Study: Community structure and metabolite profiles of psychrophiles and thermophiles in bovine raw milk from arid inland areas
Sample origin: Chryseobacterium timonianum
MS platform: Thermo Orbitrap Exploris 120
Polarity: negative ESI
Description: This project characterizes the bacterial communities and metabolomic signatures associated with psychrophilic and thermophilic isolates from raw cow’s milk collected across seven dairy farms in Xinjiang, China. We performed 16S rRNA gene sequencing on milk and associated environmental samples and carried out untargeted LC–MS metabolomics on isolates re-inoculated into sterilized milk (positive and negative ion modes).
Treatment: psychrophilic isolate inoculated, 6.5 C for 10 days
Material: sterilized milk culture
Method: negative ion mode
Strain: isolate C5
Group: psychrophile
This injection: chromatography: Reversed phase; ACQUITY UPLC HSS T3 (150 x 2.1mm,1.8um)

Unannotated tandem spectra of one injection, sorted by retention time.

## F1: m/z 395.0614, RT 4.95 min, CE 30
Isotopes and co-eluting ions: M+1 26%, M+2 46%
strong (>30%): 58.8635 72.8881 77.9041 173.3319

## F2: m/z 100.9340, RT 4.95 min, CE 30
strong (>30%): 100.9340
medium (5-30%): 73.0298
weak (<5%): 57.0348 59.0140

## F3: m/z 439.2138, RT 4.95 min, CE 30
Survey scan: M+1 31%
strong (>30%): 439.2165
medium (5-30%): 68.9766 221.8364 234.2796 424.1911

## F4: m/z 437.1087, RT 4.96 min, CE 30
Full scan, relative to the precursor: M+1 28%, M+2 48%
strong (>30%): 269.0343 422.1740
medium (5-30%): 173.9215

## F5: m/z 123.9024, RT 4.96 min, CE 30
strong (>30%): 123.9025
medium (5-30%): 58.9960 94.1204

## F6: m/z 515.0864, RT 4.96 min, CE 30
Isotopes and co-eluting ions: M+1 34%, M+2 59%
strong (>30%): 347.0112
medium (5-30%): 63.8958 103.6256 357.1089

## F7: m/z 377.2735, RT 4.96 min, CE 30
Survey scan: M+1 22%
strong (>30%): 116.9289
medium (5-30%): 50.0766 57.0162 78.8885 117.9292 333.0821 358.8471

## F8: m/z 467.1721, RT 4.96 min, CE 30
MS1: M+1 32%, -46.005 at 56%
strong (>30%): 56.9859 124.0124 372.4608 411.0409 434.5187

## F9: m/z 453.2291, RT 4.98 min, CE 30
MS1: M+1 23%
strong (>30%): 395.1544 423.2231
medium (5-30%): 79.0409 90.9813 314.8875 339.1241 410.1730 442.1718

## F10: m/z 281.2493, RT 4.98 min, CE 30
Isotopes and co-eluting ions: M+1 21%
strong (>30%): 281.2494
weak (<5%): 181.0845

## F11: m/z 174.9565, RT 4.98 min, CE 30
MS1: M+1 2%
strong (>30%): 44.9983 146.9616
medium (5-30%): 112.0490 118.9669 130.0595 174.9558

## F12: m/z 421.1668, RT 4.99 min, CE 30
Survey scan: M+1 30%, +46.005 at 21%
strong (>30%): 378.1142 421.1657
medium (5-30%): 108.0692 335.9683 379.1159 406.1489

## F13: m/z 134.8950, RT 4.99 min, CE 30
strong (>30%): 134.8952
medium (5-30%): 134.8676
weak (<5%): 134.0477 134.9220 134.9390 135.0318 135.0458

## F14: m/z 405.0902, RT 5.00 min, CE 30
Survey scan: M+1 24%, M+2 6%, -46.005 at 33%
strong (>30%): 151.0010 226.9861 269.0352 320.2750 360.2573

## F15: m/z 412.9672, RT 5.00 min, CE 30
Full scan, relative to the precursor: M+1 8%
strong (>30%): 102.0683 156.8407 339.0689 374.8929

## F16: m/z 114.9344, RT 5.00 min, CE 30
strong (>30%): 114.9346
weak (<5%): 42.4076 44.8457 45.3837 52.5782 71.0144 82.8534 103.5405

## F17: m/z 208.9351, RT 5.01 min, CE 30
strong (>30%): 57.2865 59.4229 170.8963

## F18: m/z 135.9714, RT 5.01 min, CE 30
strong (>30%): 135.9715
medium (5-30%): 40.1061 43.5202

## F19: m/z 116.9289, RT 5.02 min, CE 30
strong (>30%): 116.9290
weak (<5%): 73.0299 99.9261

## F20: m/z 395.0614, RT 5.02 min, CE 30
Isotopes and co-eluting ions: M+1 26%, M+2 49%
strong (>30%): 54.5987 55.5381 58.2943 59.9242 116.9292 334.2871

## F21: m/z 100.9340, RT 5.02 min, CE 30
strong (>30%): 100.9340
medium (5-30%): 73.0298
weak (<5%): 57.0348 59.0140

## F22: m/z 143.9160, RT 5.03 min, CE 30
strong (>30%): 99.9261
medium (5-30%): 100.9340 115.9321 143.9162

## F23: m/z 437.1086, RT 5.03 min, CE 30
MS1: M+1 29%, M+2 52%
strong (>30%): 269.0349 337.1092 352.1325
medium (5-30%): 353.1056 388.4049

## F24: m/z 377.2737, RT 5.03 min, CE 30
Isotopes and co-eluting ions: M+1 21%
strong (>30%): 116.9290
medium (5-30%): 325.7638 358.8480

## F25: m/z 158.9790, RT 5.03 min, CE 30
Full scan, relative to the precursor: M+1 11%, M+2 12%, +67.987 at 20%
strong (>30%): 130.9839
medium (5-30%): 44.2515 47.7200 74.6689 114.9895 148.3115

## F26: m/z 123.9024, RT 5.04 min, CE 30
strong (>30%): 123.9025
medium (5-30%): 43.0449 89.1177 106.9149 109.9753

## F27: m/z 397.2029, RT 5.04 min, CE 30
strong (>30%): 50.9345 65.0330 116.9308 222.2701 354.1494 397.2074

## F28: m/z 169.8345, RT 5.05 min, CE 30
strong (>30%): 125.0251 134.8658
medium (5-30%): 123.1586 132.8685 169.8352

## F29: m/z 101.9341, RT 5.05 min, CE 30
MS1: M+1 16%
strong (>30%): 73.0300 101.9342
medium (5-30%): 57.0347 59.0142

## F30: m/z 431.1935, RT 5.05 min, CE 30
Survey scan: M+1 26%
strong (>30%): 431.1945
medium (5-30%): 55.0044 99.1232 116.9289 162.9179 178.9119

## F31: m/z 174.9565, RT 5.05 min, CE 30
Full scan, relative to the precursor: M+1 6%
strong (>30%): 146.9615
medium (5-30%): 44.9984 76.9363 112.0489 130.0598 154.8554 171.9362 174.9562

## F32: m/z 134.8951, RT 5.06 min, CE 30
strong (>30%): 134.8951
medium (5-30%): 134.8676
weak (<5%): 134.0479 134.9166 134.9221 134.9393 135.0317

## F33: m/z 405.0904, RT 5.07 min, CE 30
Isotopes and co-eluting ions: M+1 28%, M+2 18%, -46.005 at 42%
strong (>30%): 92.0659 115.8950 226.9883 269.0348
medium (5-30%): 147.9302 233.0860 245.1282

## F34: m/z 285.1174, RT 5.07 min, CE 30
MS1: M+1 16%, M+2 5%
strong (>30%): 285.1173
weak (<5%): 50.2775 52.6263 59.2106

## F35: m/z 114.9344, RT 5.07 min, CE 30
strong (>30%): 114.9345
weak (<5%): 40.7632 42.7296 66.8562 70.4282

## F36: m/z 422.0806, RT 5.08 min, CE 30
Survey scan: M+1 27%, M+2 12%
strong (>30%): 61.9886 77.2493 92.1607 102.0795 158.1340 303.5899

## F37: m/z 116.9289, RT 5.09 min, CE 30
strong (>30%): 116.9290
weak (<5%): 73.0299 99.9261

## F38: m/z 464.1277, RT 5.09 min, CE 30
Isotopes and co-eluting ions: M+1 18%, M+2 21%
strong (>30%): 61.9887
medium (5-30%): 81.8628

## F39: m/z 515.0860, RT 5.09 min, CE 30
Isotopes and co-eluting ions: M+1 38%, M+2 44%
strong (>30%): 347.0122
medium (5-30%): 97.0879 248.2109 267.7626 310.2057

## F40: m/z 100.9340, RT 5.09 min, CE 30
strong (>30%): 100.9340
medium (5-30%): 73.0298
weak (<5%): 57.0348 59.0140
